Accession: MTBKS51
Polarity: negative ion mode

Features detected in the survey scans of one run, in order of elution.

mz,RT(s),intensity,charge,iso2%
141.930,986,1.4e1,-,-
919.696,986,1.3e1,-,-
805.619,987,6.1e1,-,-
627.458,987,4.0e1,-,-
698.484,987,2.0e1,-,-
1163.849,987,1.5e1,-,-
966.823,988,4.1e1,-,-
847.646,988,2.4e1,-,-
1049.793,988,2.2e1,-,-
919.733,988,1.5e1,-,-
708.477,989,3.9e1,-,-
904.672,989,2.7e1,-,-
706.481,989,2.5e1,-,-
1172.796,989,1.6e1,-,-
1167.840,989,1.4e1,-,-
980.791,989,6.0e1,-,-
134.901,989,3.6e1,-,-
831.639,989,3.3e1,-,-
1161.902,989,2.0e1,-,-
543.450,989,1.8e1,-,-
784.440,989,1.6e1,-,-
909.758,989,1.5e1,-,-
125.934,990,4.3e1,-,-
198.868,990,1.8e1,-,-
805.630,990,6.4e1,-,-
902.693,990,4.1e1,-,-
741.357,990,3.7e1,-,-
437.349,990,3.6e1,-,-
325.189,990,1.9e1,-,-
1090.841,990,1.4e1,-,-
712.341,990,1.3e1,-,-
981.801,991,3.7e1,-,-
467.350,991,3.2e1,-,-
656.514,991,2.3e1,-,-
1000.805,991,2.2e1,-,-
1239.919,991,1.8e1,-,-
641.443,991,4.3e1,-,-
929.709,991,1.7e1,-,-
926.236,992,2.7e1,-,-
571.383,992,2.1e1,-,-
381.294,992,1.3e1,-,-
895.703,992,1.0e1,-,-
1122.891,992,5.1e1,-,-
1092.872,992,2.6e1,-,-
409.288,992,1.9e1,-,-
575.973,992,1.7e1,-,-
1225.863,992,1.5e1,-,-
1152.859,992,1.2e1,-,-
523.356,993,4.5e1,-,-
1048.818,993,1.8e1,-,-
888.699,993,4.1e1,-,-
136.902,993,1.4e1,-,-
293.184,994,3.0e1,-,-
1101.855,994,1.8e1,-,-
1297.948,994,1.8e1,-,-
486.298,994,1.7e1,-,-
881.695,994,1.5e1,-,-
756.345,994,1.4e1,-,-
667.521,994,1.3e1,-,-
481.334,994,2.5e1,-,-
102.938,994,1.6e1,-,-
1138.852,994,1.3e1,-,-
656.529,995,2.5e1,-,-
998.802,995,2.0e1,-,-
886.687,995,1.1e1,-,-
740.351,995,5.5e1,-,-
1091.842,995,4.8e1,-,-
915.691,996,3.6e1,-,-
485.286,996,3.4e1,-,-
1049.810,996,3.4e1,-,-
1050.781,996,2.0e1,-,-
681.427,996,1.9e1,-,-
859.625,996,1.3e1,-,-
713.193,996,3.5e1,-,-
144.927,996,3.4e1,-,-
114.940,996,2.9e1,-,-
1159.813,996,2.4e1,-,-
524.344,996,1.1e1,-,-
1092.839,997,2.9e1,-,-
1048.781,997,2.2e1,-,-
1176.879,997,1.8e1,-,-
714.181,997,1.4e1,-,-
925.238,998,3.4e1,-,-
293.189,998,3.1e1,-,-
1064.799,998,1.7e1,-,-
1171.844,998,1.5e1,-,-
136.899,998,1.3e1,-,-
965.795,998,5.9e1,-,-
831.628,998,5.0e1,-,-
1034.774,998,3.3e1,-,-
699.522,998,3.2e1,-,-
627.451,998,3.1e1,-,-
1109.885,998,2.2e1,-,-
1137.898,999,2.6e1,-,-
1132.863,999,2.8e1,-,-
1090.821,999,2.7e1,-,-
1144.854,999,2.0e1,-,-
641.436,1000,3.1e1,-,-
881.729,1000,2.3e1,-,-
485.296,1000,4.0e1,-,-
1063.803,1000,3.4e1,-,-
983.805,1000,2.3e1,-,-
978.749,1000,1.5e1,-,-
437.344,1001,4.2e1,-,-
1162.888,1001,3.0e1,-,-
846.625,1001,5.8e1,-,-
966.812,1001,4.9e1,-,-
1150.854,1001,2.9e1,-,-
917.696,1001,2.6e1,-,-
201.865,1001,2.5e1,-,-
1281.937,1001,1.8e1,-,-
977.763,1001,1.3e1,-,-
805.635,1002,6.4e1,-,-
981.791,1002,5.4e1,-,-
997.796,1002,4.3e1,-,-
915.679,1002,3.7e1,-,-
1013.814,1002,2.4e1,-,-
773.570,1002,2.2e1,-,-
926.244,1002,2.2e1,-,-
817.525,1002,1.6e1,-,-
493.393,1002,1.1e1,-,-
999.827,1002,6.3e1,-,-
832.628,1002,3.6e1,-,-
1033.775,1002,3.5e1,-,-
1175.894,1002,1.7e1,-,-
733.477,1002,1.6e1,-,-
952.806,1003,5.4e1,-,-
1225.925,1003,4.4e1,-,-
1092.854,1003,4.1e1,-,-
1297.923,1003,2.8e1,-,-
1177.852,1003,2.6e1,-,-
495.337,1003,2.5e1,-,-
1198.935,1003,2.3e1,-,-
764.560,1003,2.2e1,-,-
1083.807,1003,1.8e1,-,-
1241.909,1003,1.4e1,-,-
1141.864,1003,3.9e1,-,-
925.237,1003,3.5e1,-,-
885.675,1003,1.7e1,-,-
1146.831,1003,1.5e1,-,-
889.716,1004,5.9e1,1,-
1049.813,1004,4.8e1,-,-
1129.864,1004,3.3e1,-,-
1034.802,1004,3.0e1,-,-
686.510,1004,2.8e1,-,-
1110.808,1004,1.9e1,-,-
1028.774,1004,1.5e1,-,-
1123.874,1004,3.8e1,-,-
807.636,1004,2.6e1,-,-
691.535,1004,2.3e1,-,-
1116.843,1004,2.1e1,-,-
123.906,1004,2.0e1,-,-
1145.855,1005,3.5e1,-,-
967.805,1005,2.7e1,-,-
991.751,1005,2.3e1,-,-
963.780,1005,2.2e1,-,-
1353.006,1005,2.0e1,-,-
118.931,1005,2.0e1,-,-
1178.867,1005,1.6e1,-,-
1001.629,1005,1.4e1,-,-
1251.890,1005,1.3e1,-,-
1440.026,1005,2.2e1,-,-
1010.790,1006,1.5e1,-,-
423.340,1006,6.2e1,-,-
481.338,1006,2.9e1,-,-
681.534,1006,2.2e1,-,-
1220.855,1006,1.3e1,-,-
763.599,1007,4.1e1,-,-
983.788,1007,2.3e1,-,-
1237.949,1007,1.4e1,-,-
1091.856,1007,6.4e1,-,-
917.704,1007,2.7e1,-,-
987.817,1007,1.6e1,-,-
1127.858,1008,3.4e1,1,-
713.178,1008,2.0e1,-,-
977.781,1008,2.0e1,-,-
1109.894,1008,3.6e1,-,-
1158.816,1008,2.8e1,-,-
1055.796,1008,1.3e1,-,-
1255.946,1009,2.1e1,-,-
1077.800,1009,3.0e1,-,-
1226.890,1009,3.0e1,-,-
1093.855,1009,2.8e1,-,-
656.535,1009,2.4e1,-,-
1131.853,1010,4.4e1,1,-
1021.783,1010,2.8e1,-,-
585.395,1010,2.5e1,-,-
118.934,1010,1.6e1,-,-
672.513,1010,4.9e1,-,-
1169.839,1010,3.6e1,-,-
1104.851,1010,3.3e1,-,-
1211.908,1010,2.4e1,-,-
963.771,1010,2.3e1,-,-
761.599,1010,2.0e1,-,-
808.629,1010,1.9e1,-,-
437.344,1011,6.4e1,-,-
923.699,1011,4.9e1,-,-
1161.896,1011,4.3e1,-,-
395.272,1011,3.8e1,-,-
712.502,1011,3.2e1,-,-
993.770,1011,3.0e1,-,-
885.682,1011,2.8e1,-,-
1440.050,1011,2.5e1,-,-
1173.860,1011,2.2e1,-,-
169.884,1011,1.8e1,-,-
1183.845,1011,1.5e1,-,-
1137.857,1011,5.1e1,-,-
479.341,1011,5.0e1,-,-
929.687,1011,4.5e1,-,-
1141.850,1011,4.4e1,-,-
1195.873,1011,3.9e1,-,-
707.477,1011,3.7e1,-,-
920.695,1011,2.9e1,-,-
409.279,1011,2.4e1,-,-
1193.873,1011,1.7e1,-,-
453.342,1012,4.7e1,-,-
713.509,1012,4.3e1,-,-
1034.766,1012,3.5e1,1,-
1225.891,1012,3.3e1,-,-
983.814,1012,3.3e1,-,-
1145.847,1012,3.3e1,-,-
1130.860,1012,3.1e1,-,-
1013.831,1012,2.9e1,-,-
1253.902,1012,2.9e1,-,-
708.496,1012,2.1e1,-,-
978.771,1012,1.9e1,-,-
384.193,1012,1.6e1,-,-
1092.849,1012,6.1e1,-,-
485.296,1012,5.1e1,-,-
1101.848,1012,4.6e1,-,-
1103.838,1012,4.5e1,-,-
909.752,1012,3.9e1,-,-
1014.783,1012,3.1e1,-,-
910.730,1012,3.1e1,-,-
789.553,1013,4.9e1,-,-
845.623,1013,4.5e1,-,-
1143.854,1013,4.2e1,-,-
686.510,1013,3.5e1,-,-
1351.994,1013,3.1e1,-,-
1117.850,1013,5.7e1,-,-
1089.838,1013,5.2e1,-,-
759.617,1013,3.7e1,-,-
1146.848,1013,3.0e1,-,-
1007.805,1013,2.9e1,-,-
1005.762,1013,2.6e1,-,-
763.594,1014,4.8e1,-,-
1240.906,1014,3.7e1,-,-
1118.870,1014,3.5e1,-,-
930.696,1014,2.7e1,-,-
1142.872,1014,4.6e1,-,-
1077.811,1014,3.2e1,-,-
1013.818,1014,3.2e1,-,-
563.450,1014,3.1e1,-,-
1172.826,1014,2.5e1,-,-
904.695,1015,6.3e1,-,-
1064.814,1015,3.7e1,-,-
986.809,1015,3.2e1,-,-
1069.802,1015,2.4e1,-,-
1141.852,1015,4.9e1,-,-
557.381,1015,3.9e1,-,-
919.700,1015,3.5e1,-,-
1051.804,1015,3.1e1,-,-
1176.875,1015,3.0e1,-,-
993.798,1015,2.9e1,-,-
1226.904,1015,2.9e1,-,-
802.619,1015,2.7e1,-,-
1123.428,1015,1.6e1,-,-
998.804,1016,5.7e1,-,-
699.527,1016,5.4e1,-,-
803.582,1016,3.7e1,-,-
695.504,1016,2.5e1,-,-
1205.823,1016,1.9e1,-,-
1103.857,1016,4.5e1,-,-
1132.870,1016,3.6e1,-,-
1338.030,1016,3.1e1,-,-
1048.778,1016,2.8e1,-,-
293.190,1016,2.4e1,-,-
1162.889,1017,4.3e1,-,-
1158.831,1017,2.8e1,-,-
694.530,1017,2.6e1,-,-
1181.869,1017,1.8e1,-,-
655.510,1017,5.5e1,1,-
763.584,1017,5.5e1,-,-
1047.795,1017,3.5e1,-,-
1186.810,1017,2.0e1,-,-
920.721,1017,1.8e1,-,-
136.897,1017,1.8e1,-,-
693.536,1018,3.3e1,-,-
1339.040,1018,2.5e1,-,-
1175.875,1018,2.4e1,-,-
628.447,1018,2.1e1,-,-
199.855,1018,4.3e1,-,-
1138.854,1018,3.9e1,-,-
929.697,1018,3.7e1,-,-
931.709,1018,3.2e1,-,-
801.634,1018,2.9e1,-,-
727.513,1018,2.5e1,-,-
389.276,1018,2.0e1,-,-
559.451,1018,1.8e1,-,-
577.458,1019,6.1e1,-,-
1297.953,1019,3.4e1,-,-
1169.855,1019,2.5e1,-,-
1036.776,1019,2.2e1,-,-
720.456,1020,5.3e1,-,-
485.291,1020,5.1e1,-,-
793.505,1020,4.7e1,-,-
1267.923,1020,3.2e1,-,-
1253.943,1020,2.9e1,-,-
905.728,1020,2.6e1,-,-
926.246,1020,2.1e1,-,-
1014.837,1020,2.0e1,-,-
1063.802,1020,5.1e1,-,-
924.680,1021,3.1e1,-,-
871.677,1021,2.6e1,-,-
1086.842,1021,1.7e1,-,-
763.583,1021,4.5e1,-,-
1118.873,1021,4.4e1,-,-
1005.771,1021,3.4e1,-,-
899.709,1021,3.1e1,-,-
395.268,1021,3.1e1,-,-
833.613,1021,3.0e1,-,-
831.612,1022,6.4e1,-,-
909.726,1022,4.5e1,-,-
1127.853,1022,4.3e1,-,-
1035.769,1022,4.2e1,-,-
453.342,1022,4.1e1,-,-
807.644,1022,3.8e1,1,-
1043.800,1022,2.4e1,-,-
495.352,1022,5.6e1,-,-
1295.947,1022,5.4e1,-,-
1131.853,1022,5.3e1,-,-
1144.856,1022,4.9e1,-,-
627.441,1022,4.9e1,1,-
789.559,1022,4.4e1,-,-
832.629,1022,4.0e1,-,-
1353.994,1022,3.7e1,-,-
686.518,1022,3.2e1,-,-
918.701,1022,3.2e1,-,-
712.523,1022,3.0e1,-,-
1061.782,1022,2.9e1,-,-
790.586,1022,2.1e1,-,-
933.707,1022,2.0e1,-,-
1082.812,1022,1.4e1,-,-
1090.842,1023,5.5e1,-,-
1143.870,1023,5.1e1,-,-
574.438,1023,5.0e1,-,-
599.392,1023,3.7e1,-,-
1198.930,1023,3.5e1,1,-
1153.867,1023,3.4e1,-,-
1152.893,1023,3.4e1,-,-
1062.805,1023,2.9e1,-,-
1181.872,1023,2.8e1,-,-
949.776,1023,2.7e1,-,-
1354.032,1023,2.3e1,-,-
1092.857,1023,6.4e1,-,-
1162.890,1023,5.5e1,-,-
1141.880,1023,5.4e1,-,-
1139.852,1023,4.1e1,-,-
1352.024,1023,3.8e1,-,-
931.693,1023,3.5e1,-,-
1001.833,1023,3.5e1,-,-
1036.786,1023,3.1e1,-,-
937.721,1023,2.9e1,-,-
114.939,1023,2.6e1,-,-
1167.876,1023,2.3e1,-,-
1020.793,1023,2.1e1,-,-
1083.812,1023,2.0e1,-,-
533.335,1024,6.1e1,-,-
1101.842,1024,5.3e1,-,-
817.594,1024,4.5e1,-,-
986.822,1024,4.2e1,-,-
1338.018,1024,3.9e1,1,67
829.619,1024,3.8e1,-,-
1146.860,1024,3.2e1,-,-
136.895,1024,2.8e1,-,-
1110.913,1024,2.8e1,-,-
943.700,1024,2.7e1,-,-
1225.918,1024,5.8e1,-,-
1296.942,1024,5.4e1,1,-
1129.844,1024,5.3e1,-,-
1013.801,1024,5.0e1,1,-
1175.870,1024,3.3e1,-,-
1223.897,1024,3.0e1,-,-
1220.811,1024,2.6e1,-,-
1011.822,1025,5.8e1,-,-
806.624,1025,5.4e1,-,-
613.463,1025,4.9e1,-,-
1034.794,1025,4.9e1,1,-
917.693,1025,4.9e1,-,-
1131.869,1025,4.7e1,-,-
1240.915,1025,4.0e1,-,-
1195.878,1025,6.1e1,-,-
1253.916,1025,4.2e1,-,-
686.503,1025,4.1e1,-,-
1212.901,1025,3.2e1,-,-
1210.896,1025,2.7e1,-,-
602.408,1025,2.3e1,-,-
1092.839,1026,6.3e1,-,-
1141.850,1026,5.5e1,-,-
713.516,1026,3.7e1,-,-
